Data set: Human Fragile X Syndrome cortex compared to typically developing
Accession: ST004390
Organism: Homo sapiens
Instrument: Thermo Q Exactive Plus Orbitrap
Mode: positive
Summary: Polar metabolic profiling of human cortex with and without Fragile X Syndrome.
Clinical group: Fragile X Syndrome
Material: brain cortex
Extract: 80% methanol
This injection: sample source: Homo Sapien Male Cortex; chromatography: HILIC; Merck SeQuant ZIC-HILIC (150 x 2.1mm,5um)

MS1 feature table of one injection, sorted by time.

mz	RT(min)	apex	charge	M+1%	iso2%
105.001	5.98	5.5e4	-	-	-
100.112	6.00	5.9e5	-	-	-
316.175	6.00	1.8e5	-	-	-
171.076	6.00	1.2e5	-	-	-
166.107	6.00	1.1e5	-	-	-
249.061	6.00	9.7e4	-	-	-
417.376	6.00	9.4e4	-	-	-
286.237	6.00	7.2e4	-	-	-
115.123	6.02	6.3e5	-	-	-
251.069	6.02	3.8e5	-	-	-
258.108	6.02	3.0e5	-	-	-
279.093	6.02	2.9e5	-	-	-
227.079	6.02	2.0e5	-	-	-
154.072	6.02	1.9e5	-	-	-
322.187	6.02	1.5e5	-	-	-
116.107	6.02	1.4e5	-	-	-
233.059	6.02	7.1e4	-	-	-
234.145	6.02	6.8e4	-	-	-
219.174	6.02	5.6e4	-	-	-
208.133	6.02	4.7e4	-	-	-
223.069	6.02	4.6e4	-	-	-
172.060	6.05	4.7e5	-	-	-
211.069	6.05	2.8e5	-	-	-
270.074	6.05	1.3e5	-	-	-
294.181	6.05	1.1e5	-	-	-
215.048	6.05	9.8e4	-	-	-
178.086	6.05	8.4e4	-	-	-
300.119	6.05	8.4e4	-	-	-
157.097	6.05	6.0e4	-	-	-
82.066	6.05	4.8e4	-	-	-
161.092	6.07	4.8e5	-	-	-
126.055	6.07	3.1e5	-	-	-
368.131	6.07	3.0e5	-	-	-
534.155	6.07	1.3e5	-	-	-
273.051	6.07	9.2e4	-	-	-
313.175	6.07	6.6e4	-	-	-
385.255	6.07	6.5e4	-	-	-
243.053	6.07	5.0e4	-	-	-
227.064	6.07	5.0e4	-	-	-
144.066	6.10	5.2e5	-	-	-
96.081	6.10	4.6e5	-	-	-
92.037	6.10	4.3e5	-	-	-
130.032	6.10	3.6e5	-	-	-
512.174	6.10	3.5e5	1	24	-
243.185	6.10	1.8e5	-	-	-
286.114	6.10	1.2e5	-	-	-
85.077	6.10	8.5e4	-	-	-
112.087	6.10	8.1e4	-	-	-
169.134	6.10	7.4e4	-	-	-
232.169	6.10	6.3e4	-	-	-
238.012	6.10	6.0e4	-	-	-
127.087	6.10	5.6e4	-	-	-
101.108	6.10	5.6e4	-	-	-
156.138	6.10	5.5e4	-	-	-
98.072	6.10	5.1e4	-	-	-
194.102	6.12	5.3e5	-	-	-
176.092	6.12	3.4e5	-	-	-
112.022	6.12	2.9e5	-	-	-
165.139	6.12	1.2e5	-	-	-
192.050	6.12	1.2e5	-	-	-
221.045	6.12	1.1e5	-	-	-
321.156	6.12	7.1e4	-	-	-
327.166	6.12	6.4e4	-	-	-
284.160	6.14	1.2e5	-	-	-
245.161	6.14	1.0e5	-	-	-
148.060	6.17	5.9e5	-	-	-
106.050	6.17	4.8e5	-	-	-
190.107	6.17	4.2e5	-	-	-
343.136	6.17	3.4e5	1	17	-
307.165	6.17	2.2e5	-	-	-
173.042	6.17	1.2e5	-	-	-
175.108	6.17	1.1e5	-	-	-
311.138	6.17	9.6e4	-	-	-
156.066	6.17	9.0e4	-	-	-
220.118	6.17	7.4e4	-	-	-
245.083	6.17	6.9e4	-	-	-
159.022	6.17	6.7e4	-	-	-
162.112	6.17	6.7e4	-	-	-
266.075	6.19	5.1e5	1	13	-
357.151	6.19	1.1e5	-	-	-
205.082	6.19	1.1e5	-	-	-
187.079	6.19	1.0e5	-	-	-
244.129	6.19	9.1e4	-	-	-
160.023	6.19	8.9e4	-	-	-
75.027	6.19	7.5e4	-	-	-
286.958	6.19	7.5e4	-	-	-
193.122	6.19	6.9e4	-	-	-
181.053	6.19	6.8e4	-	-	-
339.264	6.19	6.1e4	-	-	-
115.095	6.19	5.3e4	-	-	-
382.057	6.19	5.2e4	-	-	-
116.127	6.19	4.6e4	-	-	-
119.016	6.22	4.6e5	-	-	-
150.078	6.22	2.1e5	-	-	-
96.045	6.22	1.8e5	-	-	-
262.085	6.22	1.4e5	-	-	-
134.027	6.22	5.9e4	-	-	-
288.228	6.22	5.0e4	-	-	-
257.113	6.24	6.5e5	-	-	-
416.373	6.24	3.6e5	-	-	-
185.165	6.24	3.3e5	-	-	-
129.066	6.24	2.6e5	-	-	-
168.066	6.24	2.3e5	-	-	-
157.134	6.24	2.1e5	-	-	-
373.147	6.24	1.6e5	-	-	-
267.155	6.24	1.5e5	-	-	-
193.134	6.24	1.0e5	-	-	-
298.167	6.24	1.0e5	-	-	-
186.944	6.24	1.0e5	-	-	-
326.161	6.24	7.5e4	-	-	-
324.217	6.24	6.9e4	-	-	-
159.031	6.24	6.4e4	-	-	-
217.082	6.24	6.3e4	-	-	-
124.112	6.24	5.9e4	-	-	-
93.045	6.24	5.8e4	-	-	-
108.045	6.24	5.0e4	-	-	-
222.097	6.26	5.8e5	1	10	-
194.118	6.26	5.1e5	-	-	-
191.055	6.26	2.2e5	-	-	-
143.034	6.26	1.8e5	-	-	-
121.040	6.26	1.5e5	-	-	-
113.048	6.26	1.4e5	-	-	-
95.024	6.26	1.1e5	-	-	-
308.091	6.26	8.3e4	-	-	-
134.118	6.26	7.2e4	-	-	-
253.109	6.26	7.2e4	-	-	-
277.199	6.26	6.6e4	-	-	-
208.118	6.26	6.1e4	-	-	-
362.217	6.26	5.9e4	-	-	-
228.171	6.26	4.6e4	-	-	-
239.139	6.29	4.1e5	1	19	-
427.146	6.29	2.3e5	-	-	-
284.197	6.29	1.6e5	-	-	-
188.092	6.29	1.4e5	-	-	-
289.175	6.29	1.4e5	-	-	-
455.180	6.29	1.4e5	-	-	-
173.045	6.29	1.2e5	-	-	-
318.950	6.29	1.2e5	-	-	-
113.000	6.29	8.1e4	-	-	-
136.043	6.29	6.5e4	-	-	-
313.176	6.29	5.5e4	-	-	-
97.992	6.29	5.1e4	-	-	-
341.149	6.29	4.7e4	-	-	-
170.970	6.31	5.0e5	-	-	-
224.113	6.31	3.4e5	-	-	-
306.129	6.31	2.4e5	-	-	-
571.188	6.31	1.7e5	-	-	-
213.123	6.31	1.6e5	-	-	-
291.047	6.31	1.2e5	-	-	-
258.116	6.31	7.8e4	-	-	-
244.065	6.31	6.0e4	-	-	-
159.157	6.31	5.6e4	-	-	-
389.234	6.31	5.5e4	-	-	-
148.097	6.34	6.7e5	-	-	-
160.060	6.34	1.9e5	-	-	-
431.166	6.34	1.4e5	-	-	-
182.067	6.34	8.8e4	-	-	-
334.924	6.34	7.1e4	-	-	-
83.050	6.34	6.7e4	-	-	-
115.063	6.34	6.0e4	-	-	-
156.150	6.34	5.8e4	-	-	-
102.067	6.34	5.7e4	-	-	-
111.056	6.36	3.9e5	-	-	-
171.099	6.36	1.4e5	-	-	-
120.066	6.36	1.2e5	-	-	-
295.129	6.36	1.2e5	-	-	-
74.024	6.36	1.2e5	-	-	-
314.171	6.36	1.2e5	-	-	-
105.074	6.36	1.1e5	-	-	-
223.119	6.36	1.0e5	-	-	-
203.135	6.36	7.7e4	-	-	-
116.062	6.36	6.4e4	-	-	-
161.096	6.36	5.3e4	-	-	-
146.027	6.38	5.4e5	-	-	-
83.061	6.38	2.8e5	-	-	-
428.275	6.38	9.8e4	-	-	-
140.011	6.38	7.8e4	-	-	-
180.088	6.38	6.7e4	-	-	-
387.150	6.38	6.6e4	-	-	-
191.103	6.41	4.4e5	-	-	-
478.196	6.41	2.5e5	1	25	-
158.064	6.41	1.4e5	-	-	-
500.178	6.41	1.4e5	-	-	-
690.279	6.41	1.3e5	-	-	-
217.155	6.41	1.2e5	-	-	-
690.433	6.41	7.4e4	-	-	-
276.065	6.41	6.5e4	-	-	-
228.117	6.41	6.2e4	-	-	-
245.077	6.43	5.5e5	1	10	-
119.086	6.43	5.2e5	-	-	-
209.056	6.43	5.1e5	-	-	-
182.048	6.43	2.5e5	-	-	-
100.022	6.43	1.6e5	-	-	-
179.045	6.43	1.0e5	-	-	-
148.043	6.43	7.8e4	-	-	-
144.982	6.46	5.1e5	-	-	-
97.076	6.46	4.1e5	-	-	-
274.139	6.46	3.9e5	-	-	-
126.103	6.46	3.4e5	-	-	-
125.071	6.46	3.3e5	-	-	-
146.980	6.46	2.6e5	-	-	-
156.042	6.46	1.5e5	-	-	-
143.118	6.46	1.3e5	-	-	-
153.066	6.46	1.1e5	-	-	-
172.112	6.46	1.0e5	-	-	-
89.071	6.46	9.5e4	-	-	-
280.096	6.46	8.5e4	-	-	-
366.058	6.48	3.5e5	-	-	-
104.107	6.48	2.8e5	-	-	-
216.030	6.48	2.4e5	-	-	-
183.186	6.48	1.3e5	-	-	-
96.069	6.48	1.0e5	-	-	-
213.084	6.48	9.0e4	-	-	-
167.091	6.48	8.7e4	-	-	-
415.039	6.48	7.2e4	-	-	-
171.090	6.50	6.4e5	1	10	-
227.114	6.50	6.1e5	-	-	-
278.080	6.50	3.2e5	-	-	-
118.092	6.50	1.8e5	-	-	-
125.084	6.50	1.4e5	-	-	-
304.175	6.50	8.6e4	-	-	-
288.203	6.53	5.3e5	-	-	-
260.197	6.53	5.2e5	-	-	-
192.074	6.53	2.7e5	-	-	-
172.096	6.53	2.4e5	-	-	-
302.207	6.53	1.4e5	-	-	-
851.394	6.53	1.3e5	-	-	-
289.040	6.53	1.0e5	-	-	-
639.298	6.53	9.2e4	-	-	-
170.077	6.53	7.9e4	-	-	-
147.065	6.53	7.6e4	-	-	-
356.218	6.53	7.4e4	-	-	-
850.729	6.53	6.5e4	-	-	-
256.263	6.53	5.5e4	-	-	-
350.084	6.55	6.1e5	1	14	-
170.086	6.55	4.3e5	-	-	-
110.060	6.55	2.4e5	-	-	-
160.097	6.55	2.2e5	-	-	-
72.083	6.55	1.1e5	-	-	-
155.081	6.55	9.5e4	-	-	-
258.128	6.55	9.3e4	-	-	-
178.036	6.55	5.5e4	-	-	-
156.102	6.55	5.3e4	-	-	-
270.145	6.58	5.5e5	1	17	-
184.181	6.58	4.4e5	-	-	-
283.032	6.58	2.4e5	-	-	-
638.550	6.58	2.2e5	2	88	-
221.113	6.58	1.6e5	-	-	-
174.087	6.58	1.5e5	-	-	-
203.052	6.58	1.2e5	-	-	-
80.050	6.58	1.2e5	-	-	-
236.073	6.58	9.5e4	-	-	-
851.727	6.58	9.5e4	-	-	-
203.103	6.58	6.7e4	-	-	-
281.113	6.60	1.8e5	-	-	-
158.045	6.60	1.8e5	-	-	-
260.053	6.60	1.8e5	-	-	-
214.099	6.60	1.2e5	-	-	-
197.053	6.60	9.6e4	-	-	-
222.108	6.60	9.5e4	-	-	-
246.095	6.60	8.7e4	-	-	-
786.163	6.60	8.4e4	-	-	-
289.206	6.60	8.0e4	-	-	-
91.029	6.60	6.3e4	-	-	-
257.074	6.62	3.5e5	-	-	-
166.072	6.62	2.1e5	-	-	-
638.299	6.62	1.5e5	-	-	-
269.111	6.62	1.3e5	-	-	-
213.094	6.62	9.7e4	-	-	-
292.102	6.62	8.3e4	-	-	-
531.182	6.62	7.7e4	-	-	-
488.394	6.62	7.5e4	-	-	-
127.050	6.62	7.4e4	-	-	-
122.027	6.62	6.6e4	-	-	-
257.124	6.65	6.4e5	-	-	-
153.041	6.65	5.7e5	-	-	-
164.074	6.65	4.2e5	-	-	-
175.023	6.65	3.8e5	-	-	-
631.122	6.65	3.3e5	-	-	-
194.085	6.65	2.9e5	-	-	-
443.165	6.65	2.2e5	-	-	-
261.144	6.65	2.1e5	-	-	-
234.097	6.65	2.1e5	-	-	-
162.050	6.65	1.6e5	-	-	-
479.089	6.65	1.0e5	-	-	-
227.139	6.65	9.6e4	-	-	-
327.056	6.65	9.1e4	-	-	-
118.093	6.65	8.4e4	-	-	-
183.149	6.65	7.8e4	-	-	-
198.974	6.67	2.7e5	-	-	-
116.057	6.67	1.6e5	-	-	-
146.081	6.67	1.5e5	-	-	-
273.048	6.67	1.5e5	-	-	-
219.080	6.67	1.1e5	-	-	-
212.106	6.67	9.8e4	-	-	-
114.128	6.67	8.0e4	-	-	-
247.105	6.67	7.2e4	-	-	-
261.200	6.67	7.1e4	-	-	-
263.097	6.70	1.1e5	-	-	-
268.090	6.70	1.1e5	-	-	-
140.011	6.70	8.5e4	-	-	-
197.005	6.72	1.6e5	-	-	-
126.092	6.72	1.5e5	-	-	-
270.168	6.72	1.0e5	-	-	-
212.212	6.74	2.5e5	-	-	-
323.058	6.74	1.9e5	-	-	-
176.992	6.74	1.8e5	-	-	-
247.129	6.77	5.1e5	-	-	-
138.055	6.77	3.9e5	-	-	-
307.084	6.77	3.3e5	-	-	-
215.139	6.77	3.0e5	-	-	-
153.054	6.77	1.4e5	-	-	-
477.212	6.77	1.1e5	-	-	-
185.128	6.77	9.4e4	-	-	-
174.039	6.77	8.4e4	-	-	-
90.092	6.79	3.3e5	-	-	-
116.058	6.79	2.5e5	-	-	-
100.076	6.79	2.1e5	-	-	-
245.149	6.79	1.6e5	-	-	-
324.052	6.79	1.5e5	-	-	-
340.197	6.79	1.1e5	-	-	-
248.149	6.79	7.8e4	-	-	-
747.717	6.79	6.9e4	-	-	-
147.076	6.82	2.1e5	-	-	-
135.030	6.82	1.4e5	-	-	-
220.071	6.82	9.9e4	-	-	-
233.149	6.82	7.5e4	-	-	-
589.172	6.84	3.3e5	-	-	-
319.113	6.84	2.7e5	-	-	-
215.223	6.84	6.8e4	-	-	-
124.041	6.84	6.6e4	-	-	-
118.123	6.86	1.5e5	-	-	-
327.158	6.86	1.4e5	-	-	-
158.165	6.86	1.4e5	-	-	-
98.060	6.86	1.2e5	-	-	-
160.035	6.86	1.2e5	-	-	-
127.087	6.86	8.9e4	-	-	-
157.097	6.86	8.8e4	-	-	-
328.062	6.86	7.1e4	-	-	-
125.038	6.86	7.0e4	-	-	-
116.065	6.89	3.1e5	-	-	-
638.799	6.89	1.8e5	-	-	-
275.117	6.89	1.6e5	-	-	-
116.111	6.89	1.4e5	-	-	-
517.168	6.89	1.3e5	-	-	-
341.181	6.89	1.3e5	-	-	-
211.105	6.89	1.0e5	-	-	-
302.160	6.89	9.4e4	-	-	-
113.035	6.89	8.4e4	-	-	-
248.132	6.89	6.6e4	-	-	-
219.097	6.91	2.5e5	-	-	-
116.084	6.91	2.5e5	-	-	-
116.079	6.91	2.3e5	-	-	-
141.066	6.94	2.1e5	-	-	-
293.135	6.94	2.1e5	-	-	-
116.063	6.94	1.9e5	-	-	-
172.133	6.94	1.9e5	-	-	-
101.060	6.94	1.2e5	-	-	-
95.024	6.94	1.2e5	-	-	-
243.134	6.94	8.2e4	-	-	-
89.060	6.94	8.0e4	-	-	-
226.045	6.96	3.4e5	-	-	-
219.134	6.96	2.0e5	-	-	-
172.072	6.96	1.4e5	-	-	-
116.061	6.96	1.3e5	-	-	-
120.102	6.96	1.2e5	-	-	-
146.980	6.96	1.0e5	-	-	-
165.049	6.96	8.1e4	-	-	-
218.048	6.96	7.4e4	-	-	-
83.086	6.96	5.8e4	-	-	-
241.180	6.96	5.5e4	-	-	-
196.118	6.98	3.7e5	-	-	-
129.139	6.98	3.5e5	-	-	-
90.055	6.98	3.0e5	-	-	-
112.112	6.98	2.6e5	-	-	-
204.226	6.98	1.7e5	-	-	-
116.060	6.98	1.7e5	-	-	-
305.153	6.98	1.4e5	-	-	-
230.152	6.98	7.5e4	-	-	-
300.155	6.98	7.5e4	-	-	-
95.050	7.01	5.7e5	-	-	-
133.061	7.01	4.5e5	-	-	-
235.129	7.01	3.4e5	-	-	-
252.095	7.01	1.9e5	-	-	-
235.080	7.01	1.3e5	-	-	-
137.060	7.01	1.3e5	-	-	-
204.063	7.01	1.2e5	-	-	-
268.069	7.01	1.0e5	-	-	-
245.077	7.01	8.8e4	-	-	-
240.095	7.03	3.2e5	-	-	-
215.064	7.03	3.0e5	-	-	-
75.100	7.03	2.5e5	-	-	-
190.144	7.03	2.4e5	-	-	-
121.065	7.03	2.2e5	-	-	-
87.092	7.03	2.1e5	-	-	-
143.081	7.03	1.8e5	-	-	-
193.082	7.03	1.5e5	-	-	-
124.059	7.03	1.2e5	-	-	-
356.119	7.03	7.3e4	-	-	-
218.113	7.06	5.2e5	-	-	-
